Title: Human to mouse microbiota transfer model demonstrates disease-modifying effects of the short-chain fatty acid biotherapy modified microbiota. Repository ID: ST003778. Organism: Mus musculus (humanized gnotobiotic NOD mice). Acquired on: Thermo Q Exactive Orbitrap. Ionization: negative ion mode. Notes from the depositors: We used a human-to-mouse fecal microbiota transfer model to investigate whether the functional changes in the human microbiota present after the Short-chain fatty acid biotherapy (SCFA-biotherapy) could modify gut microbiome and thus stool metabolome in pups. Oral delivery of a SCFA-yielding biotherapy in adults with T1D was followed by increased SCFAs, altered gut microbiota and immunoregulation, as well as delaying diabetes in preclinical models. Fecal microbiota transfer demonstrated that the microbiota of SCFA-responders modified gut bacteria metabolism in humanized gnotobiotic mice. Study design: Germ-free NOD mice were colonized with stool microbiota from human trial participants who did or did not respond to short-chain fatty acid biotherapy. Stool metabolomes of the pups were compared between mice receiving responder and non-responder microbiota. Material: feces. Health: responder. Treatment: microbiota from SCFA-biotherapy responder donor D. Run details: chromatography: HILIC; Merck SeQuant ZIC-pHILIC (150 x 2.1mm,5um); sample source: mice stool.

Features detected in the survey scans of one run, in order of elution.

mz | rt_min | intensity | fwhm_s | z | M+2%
106.041 | 0.67 | 2.4e6 | 4 | 1 | -
107.036 | 0.67 | 5.7e5 | 4 | - | -
109.041 | 0.67 | 5.0e5 | 4 | - | -
106.041 | 1.78 | 1.4e6 | 5 | 1 | -
107.036 | 1.78 | 2.7e5 | 5 | - | -
94.980 | 2.78 | 8.1e5 | 123 | - | -
487.305 | 2.91 | 8.9e5 | 10 | - | -
713.474 | 2.91 | 3.0e5 | 8 | 1 | 41
489.304 | 2.92 | 2.9e5 | 10 | 1 | -
107.036 | 2.92 | 2.6e5 | 4 | - | -
109.041 | 3.00 | 4.1e5 | 6 | - | -
132.057 | 3.00 | 3.0e5 | 4 | - | -
163.062 | 3.00 | 2.7e5 | 4 | - | -
136.051 | 3.00 | 2.6e5 | 6 | - | -
1019.504 | 3.02 | 2.7e5 | 10 | - | -
106.041 | 3.03 | 1.7e6 | 6 | - | -
924.507 | 3.03 | 2.6e5 | 9 | 1 | -
509.750 | 3.05 | 8.2e5 | 15 | - | -
773.533 | 3.05 | 2.6e5 | 5 | - | -
485.250 | 3.06 | 3.2e5 | 6 | - | -
533.457 | 3.08 | 4.6e5 | 8 | - | -
641.498 | 3.08 | 3.0e5 | 4 | - | -
509.250 | 3.09 | 1.4e6 | 17 | - | -
486.257 | 3.09 | 9.8e5 | 11 | 2 | -
740.515 | 3.09 | 4.9e5 | 8 | - | -
442.336 | 3.09 | 4.2e5 | 7 | - | -
463.262 | 3.09 | 4.0e5 | 11 | - | -
356.190 | 3.09 | 3.0e5 | 5 | - | -
577.482 | 3.11 | 7.5e5 | 8 | - | -
632.498 | 3.11 | 6.2e5 | 6 | - | -
815.499 | 3.11 | 4.1e5 | 7 | - | -
452.351 | 3.11 | 4.0e5 | 7 | 2 | -
552.463 | 3.12 | 2.4e6 | 14 | - | -
476.291 | 3.12 | 1.3e6 | 13 | - | -
738.507 | 3.12 | 1.3e6 | 15 | - | -
654.514 | 3.12 | 1.1e6 | 11 | - | -
825.515 | 3.12 | 7.4e5 | 9 | 1 | -
460.347 | 3.12 | 5.1e5 | 7 | - | -
630.481 | 3.12 | 4.9e5 | 4 | - | -
450.334 | 3.12 | 3.2e5 | 9 | - | -
508.317 | 3.14 | 2.7e6 | 16 | - | -
566.479 | 3.14 | 2.2e6 | 16 | - | -
286.223 | 3.14 | 2.0e6 | 12 | 2 | -
278.727 | 3.14 | 8.2e5 | 6 | - | -
595.492 | 3.14 | 7.0e5 | 7 | - | -
480.287 | 3.14 | 5.7e5 | 4 | - | -
287.230 | 3.14 | 5.1e5 | 7 | - | -
463.289 | 3.15 | 1.6e6 | 13 | - | -
357.280 | 3.15 | 7.2e5 | 5 | - | -
591.463 | 3.17 | 1.5e6 | 11 | - | -
510.333 | 3.17 | 1.4e6 | 10 | - | -
527.304 | 3.17 | 1.3e6 | 12 | - | -
505.298 | 3.17 | 1.3e6 | 10 | - | -
327.289 | 3.17 | 9.5e5 | 4 | - | -
555.441 | 3.17 | 9.3e5 | 7 | - | -
315.643 | 3.17 | 8.3e5 | 8 | - | -
449.248 | 3.17 | 7.4e5 | 13 | - | -
323.295 | 3.17 | 6.4e5 | 3 | - | -
535.304 | 3.19 | 2.3e6 | 11 | - | -
415.358 | 3.19 | 2.2e6 | 10 | - | -
824.513 | 3.19 | 1.5e6 | 12 | - | -
338.315 | 3.19 | 1.1e6 | 6 | - | -
296.235 | 3.19 | 1.1e6 | 5 | - | -
553.466 | 3.19 | 9.6e5 | 12 | - | -
583.457 | 3.19 | 8.1e5 | 5 | - | -
446.336 | 3.19 | 8.1e5 | 7 | - | -
461.327 | 3.19 | 6.9e5 | 6 | - | -
653.510 | 3.20 | 2.8e6 | 15 | - | -
293.176 | 3.20 | 2.4e6 | 16 | - | -
401.342 | 3.20 | 8.5e5 | 6 | - | -
566.351 | 3.22 | 1.8e6 | 9 | - | -
431.315 | 3.23 | 1.5e6 | 6 | - | -
312.299 | 3.25 | 1.9e6 | 6 | - | -
321.109 | 3.25 | 1.9e6 | 4 | - | -
401.269 | 3.26 | 2.1e6 | 5 | - | -
497.293 | 3.38 | 2.7e6 | 14 | - | -
497.291 | 3.64 | 2.6e6 | 8 | - | -
317.211 | 3.65 | 2.6e6 | 11 | - | -
185.155 | 3.65 | 2.3e6 | 7 | - | -
297.280 | 3.68 | 2.8e6 | 34 | - | -
249.149 | 3.68 | 2.7e6 | 20 | - | -
365.342 | 3.70 | 2.7e6 | 16 | - | -
477.304 | 3.74 | 2.8e6 | 17 | - | -
529.283 | 3.76 | 2.3e6 | 9 | - | -
390.239 | 3.77 | 2.3e6 | 5 | - | -
281.207 | 3.79 | 2.8e6 | 13 | - | -
265.146 | 3.80 | 2.3e6 | 37 | - | -
468.238 | 3.83 | 2.5e6 | 33 | - | -
375.254 | 3.88 | 2.7e6 | 10 | - | -
335.186 | 3.88 | 2.3e6 | 5 | - | -
219.175 | 3.91 | 2.4e6 | 6 | - | -
297.208 | 3.91 | 1.9e6 | 12 | - | -
255.206 | 3.92 | 2.6e6 | 5 | - | -
467.306 | 3.92 | 2.2e6 | 5 | - | -
510.288 | 3.92 | 2.1e6 | 9 | - | -
281.178 | 3.92 | 2.0e6 | 6 | - | -
637.538 | 3.92 | 1.7e6 | 11 | - | -
563.267 | 3.94 | 2.3e6 | 14 | - | -
436.281 | 3.94 | 1.7e6 | 5 | - | -
94.980 | 3.94 | 1.3e6 | 6 | - | -
270.127 | 3.95 | 2.5e6 | 7 | - | -
256.140 | 3.95 | 2.0e6 | 14 | - | -
473.329 | 3.95 | 2.0e6 | 5 | - | -
361.150 | 3.97 | 2.4e6 | 14 | - | -
374.211 | 3.97 | 1.4e6 | 8 | - | -
483.275 | 3.98 | 2.8e6 | 5 | - | -
484.315 | 3.98 | 2.6e6 | 58 | - | -
459.375 | 3.98 | 2.1e6 | 15 | - | -
461.363 | 4.00 | 2.8e6 | 26 | - | -
415.358 | 4.00 | 2.0e6 | 14 | - | -
259.207 | 4.00 | 1.8e6 | 10 | - | -
480.309 | 4.01 | 2.8e6 | 33 | - | -
327.253 | 4.01 | 2.7e6 | 37 | - | -
501.357 | 4.03 | 2.8e6 | 42 | - | -
329.107 | 4.06 | 2.5e6 | 7 | - | -
557.329 | 4.08 | 2.7e6 | 36 | - | -
235.170 | 4.08 | 2.2e6 | 18 | - | -
531.368 | 4.08 | 2.1e6 | 10 | - | -
628.325 | 4.08 | 1.9e6 | 10 | - | -
475.341 | 4.09 | 2.5e6 | 14 | - | -
281.207 | 4.09 | 1.9e6 | 4 | - | -
455.352 | 4.12 | 2.1e6 | 26 | - | -
362.208 | 4.12 | 1.9e6 | 18 | - | -
398.163 | 4.12 | 1.7e6 | 13 | - | -
609.511 | 4.14 | 2.2e6 | 12 | - | -
406.234 | 4.14 | 2.0e6 | 28 | - | -
389.270 | 4.14 | 1.7e6 | 5 | - | -
283.191 | 4.14 | 1.7e6 | 11 | - | -
256.168 | 4.15 | 2.3e6 | 7 | - | -
225.186 | 4.18 | 2.0e6 | 28 | - | -
440.268 | 4.20 | 2.7e6 | 23 | - | -
371.243 | 4.20 | 2.6e6 | 17 | - | -
294.217 | 4.21 | 2.4e6 | 4 | - | -
477.357 | 4.21 | 1.9e6 | 9 | - | -
395.137 | 4.21 | 1.8e6 | 19 | - | -
275.202 | 4.23 | 2.5e6 | 25 | - | -
360.195 | 4.23 | 2.2e6 | 32 | - | -
570.315 | 4.23 | 1.7e6 | 6 | - | -
391.181 | 4.23 | 1.6e6 | 7 | - | -
278.159 | 4.24 | 2.8e6 | 12 | - | -
195.086 | 4.24 | 2.6e6 | 19 | - | -
239.202 | 4.24 | 2.5e6 | 23 | - | -
636.528 | 4.24 | 2.0e6 | 12 | - | -
413.183 | 4.26 | 2.6e6 | 13 | - | -
310.226 | 4.27 | 2.5e6 | 15 | - | -
394.228 | 4.27 | 2.4e6 | 27 | - | -
219.175 | 4.27 | 2.2e6 | 45 | - | -
179.593 | 4.29 | 1.8e6 | 11 | - | -
356.255 | 4.30 | 2.6e6 | 17 | - | -
259.135 | 4.30 | 2.1e6 | 11 | - | -
329.066 | 4.32 | 1.5e6 | 7 | - | -
324.129 | 4.33 | 1.6e6 | 8 | - | -
305.176 | 4.36 | 2.8e6 | 19 | - | -
398.164 | 4.36 | 2.1e6 | 24 | - | -
401.270 | 4.36 | 1.9e6 | 18 | - | -
449.327 | 4.38 | 2.7e6 | 35 | - | -
389.271 | 4.38 | 2.0e6 | 11 | - | -
235.170 | 4.38 | 1.9e6 | 21 | - | -
507.314 | 4.38 | 1.9e6 | 13 | - | -
431.316 | 4.38 | 1.8e6 | 11 | - | -
281.198 | 4.39 | 2.1e6 | 7 | - | -
626.387 | 4.39 | 2.0e6 | 6 | - | -
322.618 | 4.39 | 1.5e6 | 13 | - | -
311.187 | 4.41 | 1.9e6 | 20 | - | -
571.288 | 4.42 | 2.8e6 | 18 | - | -
278.181 | 4.42 | 1.7e6 | 8 | - | -
438.235 | 4.42 | 1.6e6 | 9 | - | -
463.342 | 4.42 | 1.4e6 | 7 | - | -
445.200 | 4.45 | 2.0e6 | 23 | - | -
94.980 | 4.45 | 1.7e6 | 38 | - | -
185.154 | 4.45 | 1.1e6 | 6 | - | -
912.498 | 4.47 | 2.1e6 | 13 | - | -
475.341 | 4.47 | 1.6e6 | 12 | - | -
337.311 | 4.47 | 1.5e6 | 10 | - | -
298.117 | 4.47 | 1.3e6 | 6 | - | -
92.065 | 4.47 | 1.3e6 | 5 | - | -
592.321 | 4.48 | 2.2e6 | 8 | - | -
404.273 | 4.48 | 2.0e6 | 14 | - | -
399.258 | 4.48 | 1.6e6 | 23 | - | -
377.292 | 4.48 | 1.3e6 | 8 | - | -
392.218 | 4.50 | 2.2e6 | 29 | - | -
413.183 | 4.50 | 2.1e6 | 14 | - | -
795.452 | 4.50 | 1.9e6 | 16 | - | -
340.188 | 4.50 | 1.7e6 | 8 | - | -
455.352 | 4.50 | 1.6e6 | 10 | - | -
299.186 | 4.50 | 1.3e6 | 6 | - | -
477.358 | 4.51 | 1.7e6 | 8 | - | -
316.167 | 4.53 | 2.7e6 | 10 | - | -
301.143 | 4.53 | 2.2e6 | 13 | - | -
280.220 | 4.53 | 1.9e6 | 9 | - | -
282.155 | 4.53 | 1.4e6 | 9 | - | -
220.637 | 4.53 | 1.4e6 | 7 | - | -
259.207 | 4.53 | 1.2e6 | 5 | - | -
487.307 | 4.54 | 2.4e6 | 42 | - | -
442.281 | 4.54 | 1.9e6 | 15 | - | -
519.328 | 4.56 | 2.5e6 | 20 | - | -
517.353 | 4.56 | 2.4e6 | 9 | - | -
319.133 | 4.56 | 1.4e6 | 11 | - | -
441.195 | 4.56 | 1.3e6 | 10 | - | -
457.337 | 4.57 | 1.8e6 | 8 | - | -
